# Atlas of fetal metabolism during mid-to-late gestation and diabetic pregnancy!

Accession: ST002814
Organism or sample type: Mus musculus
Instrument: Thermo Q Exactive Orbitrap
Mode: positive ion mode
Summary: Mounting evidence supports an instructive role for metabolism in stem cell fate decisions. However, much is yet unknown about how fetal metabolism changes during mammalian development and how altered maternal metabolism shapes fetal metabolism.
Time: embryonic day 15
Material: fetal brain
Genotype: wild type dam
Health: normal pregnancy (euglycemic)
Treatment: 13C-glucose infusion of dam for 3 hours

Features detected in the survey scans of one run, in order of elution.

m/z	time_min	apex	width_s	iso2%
314.1777	15.69	4.6e3	35	-
155.9895	15.69	4.5e3	21	-
141.0502	15.75	5.8e4	347	-
137.9832	15.75	3.4e4	307	-
197.0079	15.75	1.4e4	267	-
311.9431	15.75	7.2e3	170	-
103.1229	15.75	5.6e3	177	-
215.0151	15.75	5.2e3	52	-
212.0624	15.80	5.5e4	31	-
122.0059	15.80	4.9e4	307	-
378.8985	15.86	1.4e4	194	-
452.8785	15.86	7.5e3	198	-
100.0243	15.86	6.3e3	274	-
212.1764	15.92	2.2e4	31	-
212.1138	15.92	1.8e4	31	-
257.9660	15.92	8.1e3	206	-
192.1586	15.92	6.0e3	86	-
212.1266	15.98	5.6e4	38	-
255.2306	15.98	5.0e3	21	-
445.0528	16.04	5.1e3	24	-
183.1372	16.04	4.7e3	35	-
108.0806	16.04	4.3e3	21	-
203.9927	16.09	7.5e3	201	-
212.3408	16.09	6.4e3	161	-
212.0590	16.15	5.6e4	41	-
375.9352	16.15	1.7e4	286	-
199.9790	16.15	6.8e3	180	-
281.9690	16.15	5.7e3	117	-
373.9430	16.21	1.0e4	195	-
245.0187	16.21	7.5e3	155	-
91.0540	16.21	5.4e3	31	-
419.9128	16.21	4.8e3	62	-
384.9033	16.21	4.8e3	20	-
212.1783	16.26	1.9e4	24	-
450.0079	16.26	5.8e3	170	-
437.9226	16.32	8.5e3	188	-
211.8472	16.32	5.7e3	177	-
355.9433	16.32	5.5e3	105	-
240.9968	16.32	5.5e3	189	-
104.0589	16.32	5.4e3	69	-
